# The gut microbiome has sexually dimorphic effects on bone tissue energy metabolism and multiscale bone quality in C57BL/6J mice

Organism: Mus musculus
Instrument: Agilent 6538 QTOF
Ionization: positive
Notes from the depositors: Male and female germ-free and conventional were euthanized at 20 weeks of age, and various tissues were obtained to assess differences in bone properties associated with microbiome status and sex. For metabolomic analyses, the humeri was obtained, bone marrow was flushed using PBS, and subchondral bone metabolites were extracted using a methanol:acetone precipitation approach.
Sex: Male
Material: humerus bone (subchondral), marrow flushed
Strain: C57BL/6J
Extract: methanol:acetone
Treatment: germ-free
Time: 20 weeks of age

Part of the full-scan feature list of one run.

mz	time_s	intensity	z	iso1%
413.891	1328	1.3e3	-	-
124.474	1330	3.1e3	-	-
153.116	1330	2.6e3	-	-
231.053	1330	1.7e3	-	-
124.714	1330	1.4e3	-	-
124.741	1330	1.3e3	-	-
148.089	1331	2.7e3	-	-
260.925	1331	2.3e3	-	-
124.609	1331	2.1e3	-	-
124.637	1331	1.9e3	-	-
124.625	1331	1.7e3	-	-
124.773	1331	1.5e3	-	-
161.106	1332	2.8e3	-	-
124.672	1332	1.6e3	-	-
273.160	1335	2.1e3	-	-
295.087	1335	2.0e3	-	-
338.337	1335	2.0e3	-	-
118.120	1336	9.2e3	-	-
174.143	1336	3.7e3	-	-
233.906	1336	3.2e3	-	-
180.147	1336	1.7e3	-	-
301.895	1336	1.2e3	-	-
192.155	1338	6.2e3	-	-
175.118	1338	2.2e3	-	-
437.183	1339	9.1e3	-	-
175.952	1339	2.7e3	-	-
311.923	1341	3.2e3	-	-
437.867	1341	3.1e3	-	-
389.243	1341	2.0e3	-	-
133.072	1341	1.9e3	-	-
437.190	1342	9.4e3	-	-
184.883	1342	9.2e3	-	-
198.125	1342	3.6e3	-	-
464.885	1342	2.0e3	-	-
124.241	1343	3.2e3	-	-
124.318	1343	2.9e3	-	-
146.978	1343	2.2e3	-	-
161.101	1343	2.0e3	-	-
550.620	1345	5.5e3	-	-
379.913	1345	2.8e3	-	-
305.148	1346	5.7e3	-	-
206.890	1346	2.5e3	-	-
331.204	1346	1.9e3	-	-
505.852	1347	2.0e3	-	-
124.218	1349	3.3e3	-	-
213.139	1349	3.1e3	-	-
349.176	1349	2.5e3	-	-
213.144	1350	2.9e3	-	-
368.417	1350	2.5e3	-	-
282.271	1350	2.5e3	-	-
252.871	1350	2.3e3	-	-
139.117	1351	6.6e3	-	-
522.586	1351	3.0e3	-	-
551.624	1353	2.7e3	-	-
489.882	1353	2.3e3	-	-
421.896	1353	2.2e3	-	-
332.325	1353	1.7e3	-	-
693.843	1354	3.0e3	-	-
146.978	1354	2.7e3	-	-
268.257	1354	2.4e3	-	-
104.954	1356	4.3e3	-	-
641.833	1356	2.4e3	-	-
217.077	1356	2.2e3	-	-
625.854	1357	2.9e3	-	-
641.825	1357	2.6e3	-	-
259.108	1358	2.9e3	-	-
133.956	1358	2.6e3	-	-
651.855	1358	2.5e3	-	-
447.894	1360	4.6e3	-	-
104.104	1361	6.4e3	-	-
437.190	1361	5.8e3	-	-
379.907	1361	3.6e3	-	-
556.848	1362	4.4e3	-	-
787.831	1362	2.4e3	-	-
777.799	1362	2.4e3	-	-
218.915	1364	8.0e3	-	-
666.831	1364	2.4e3	-	-
198.125	1365	4.6e3	-	-
923.806	1365	2.4e3	-	-
404.912	1366	6.4e3	-	-
845.789	1366	2.2e3	-	-
331.204	1366	1.9e3	-	-
124.160	1368	3.4e3	-	-
913.779	1368	2.1e3	-	-
462.862	1368	2.1e3	-	-
802.797	1368	2.0e3	-	-
394.876	1368	1.9e3	-	-
139.104	1372	6.1e3	-	-
116.102	1372	3.5e3	-	-
198.121	1373	3.8e3	-	-
750.783	1373	2.2e3	-	-
289.155	1373	2.2e3	-	-
282.271	1373	1.7e3	-	-
556.856	1375	4.9e3	-	-
598.842	1375	4.2e3	-	-
231.053	1377	2.3e3	-	-
259.108	1377	1.9e3	-	-
394.876	1379	1.9e3	-	-
420.875	1380	7.5e3	-	-
530.847	1380	2.6e3	-	-
709.810	1380	2.3e3	-	-
354.886	1380	2.3e3	-	-
124.237	1380	1.8e3	-	-
478.838	1380	1.7e3	-	-
217.077	1381	2.2e3	-	-
352.890	1383	6.6e3	-	-
298.965	1383	2.7e3	-	-
583.864	1383	2.4e3	-	-
490.868	1384	2.1e3	-	-
614.810	1384	1.9e3	-	-
556.848	1385	5.8e3	-	-
101.114	1385	2.0e3	-	-
515.882	1387	3.1e3	-	-
854.813	1387	2.4e3	-	-
422.875	1388	3.4e3	-	-
626.838	1388	2.8e3	-	-
818.770	1388	1.9e3	-	-
124.183	1388	1.6e3	-	-
472.898	1390	6.8e3	-	-
694.824	1390	2.9e3	-	-
938.768	1390	2.4e3	-	-
336.918	1391	7.3e3	-	-
812.830	1391	2.7e3	-	-
389.243	1392	1.9e3	-	-
787.831	1394	3.3e3	-	-
312.033	1394	2.3e3	-	-
231.053	1394	1.9e3	-	-
1059.776	1394	1.8e3	-	-
744.839	1395	5.1e3	-	-
116.102	1395	2.5e3	-	-
786.826	1395	2.1e3	-	-
1006.754	1395	1.9e3	-	-
139.100	1396	5.3e3	-	-
923.802	1396	2.6e3	-	-
682.794	1396	2.2e3	-	-
556.856	1398	5.8e3	-	-
828.802	1398	5.1e3	-	-
305.154	1398	4.9e3	-	-
104.958	1398	4.1e3	-	-
964.774	1398	3.6e3	-	-
227.011	1398	3.0e3	-	-
870.783	1398	2.5e3	-	-
830.796	1398	2.2e3	-	-
608.866	1399	9.8e3	-	-
540.878	1399	7.8e3	-	-
676.854	1399	6.5e3	-	-
488.867	1399	5.8e3	-	-
762.809	1399	2.9e3	-	-
1100.744	1399	2.4e3	-	-
305.148	1402	4.9e3	-	-
447.894	1402	2.9e3	-	-
192.155	1402	2.6e3	-	-
802.788	1402	2.5e3	-	-
1236.718	1402	1.7e3	-	-
162.992	1403	6.6e3	-	-
1178.760	1403	2.9e3	-	-
651.855	1403	2.5e3	-	-
349.176	1403	1.8e3	-	-
1246.745	1405	2.0e3	-	-
1074.739	1405	1.9e3	-	-
855.816	1406	2.7e3	-	-
760.812	1407	6.4e3	-	-
896.784	1407	4.4e3	-	-
1032.759	1407	2.7e3	-	-
991.789	1407	2.2e3	-	-
624.837	1409	5.8e3	-	-
948.800	1409	2.7e3	-	-
116.106	1409	2.3e3	-	-
431.913	1409	1.9e3	-	-
692.827	1410	7.6e3	-	-
880.817	1411	2.7e3	-	-
1168.729	1411	2.2e3	-	-
420.882	1413	7.3e3	-	-
404.912	1413	5.5e3	-	-
146.978	1413	2.7e3	-	-
296.289	1413	1.9e3	-	-
139.104	1414	4.5e3	-	-
270.975	1415	8.1e3	-	-
598.842	1418	2.1e3	-	-
1084.776	1418	1.5e3	-	-
133.956	1420	2.5e3	-	-
349.176	1420	2.3e3	-	-
490.861	1420	2.1e3	-	-
255.054	1421	2.0e3	-	-
254.244	1421	2.0e3	-	-
106.955	1422	2.5e3	-	-
204.058	1424	1.8e3	-	-
213.144	1425	2.1e3	-	-
991.789	1425	1.6e3	-	-
139.100	1426	3.8e3	-	-
447.894	1426	2.9e3	-	-
269.985	1426	2.2e3	-	-
289.155	1426	1.7e3	-	-
812.840	1429	2.2e3	-	-
870.773	1429	1.9e3	-	-
162.996	1432	5.7e3	-	-
124.148	1433	4.0e3	-	-
104.954	1433	3.3e3	-	-
226.210	1433	1.9e3	-	-
1246.743	1433	1.5e3	-	-
474.934	1436	1.8e3	-	-
200.945	1437	6.9e3	-	-
116.102	1439	3.5e3	-	-
227.027	1439	1.8e3	-	-
106.952	1440	2.0e3	-	-
839.830	1440	1.6e3	-	-
305.148	1441	4.7e3	-	-
188.026	1443	2.3e3	-	-
284.907	1443	2.0e3	-	-
298.022	1444	2.8e3	-	-
437.190	1444	2.3e3	-	-
389.243	1444	1.8e3	-	-
104.958	1447	3.4e3	-	-
190.039	1448	2.5e3	-	-
431.060	1448	2.0e3	-	-
404.912	1449	3.7e3	-	-
231.058	1451	2.7e3	-	-
170.959	1451	1.8e3	-	-
744.848	1452	2.2e3	-	-
231.053	1454	3.4e3	-	-
431.913	1454	1.8e3	-	-
812.830	1454	1.5e3	-	-
102.222	1454	1.4e3	-	-
269.991	1455	2.2e3	-	-
270.969	1456	5.2e3	-	-
923.805	1456	1.6e3	-	-
102.215	1456	1.5e3	-	-
420.875	1458	4.1e3	-	-
252.959	1458	1.9e3	-	-
291.110	1459	2.2e3	-	-
315.181	1459	1.5e3	-	-
102.288	1459	1.4e3	-	-
200.950	1462	4.6e3	-	-
104.954	1462	2.2e3	-	-
198.121	1464	3.0e3	-	-
213.007	1464	2.3e3	-	-
437.190	1464	1.8e3	-	-
379.913	1464	1.6e3	-	-
198.125	1467	3.5e3	-	-
109.081	1467	1.7e3	-	-
106.952	1469	2.0e3	-	-
744.839	1469	2.0e3	-	-
262.129	1470	1.6e3	-	-
102.299	1470	1.4e3	-	-
102.320	1470	1.3e3	-	-
259.108	1471	1.9e3	-	-
116.102	1473	2.4e3	-	-
404.912	1473	2.3e3	-	-
192.155	1473	1.7e3	-	-
268.257	1474	2.0e3	-	-
296.289	1474	1.6e3	-	-
289.155	1475	1.6e3	-	-
305.148	1477	4.4e3	-	-
198.121	1477	2.7e3	-	-
787.831	1477	1.9e3	-	-
102.232	1478	1.7e3	-	-
349.176	1479	2.0e3	-	-
231.058	1481	3.1e3	-	-
102.250	1481	1.4e3	-	-
102.281	1481	1.4e3	-	-
102.243	1482	1.5e3	-	-
139.104	1484	2.6e3	-	-
133.980	1484	1.4e3	-	-
102.292	1484	1.3e3	-	-
447.901	1485	1.9e3	-	-
102.222	1485	1.4e3	-	-
200.950	1489	3.7e3	-	-
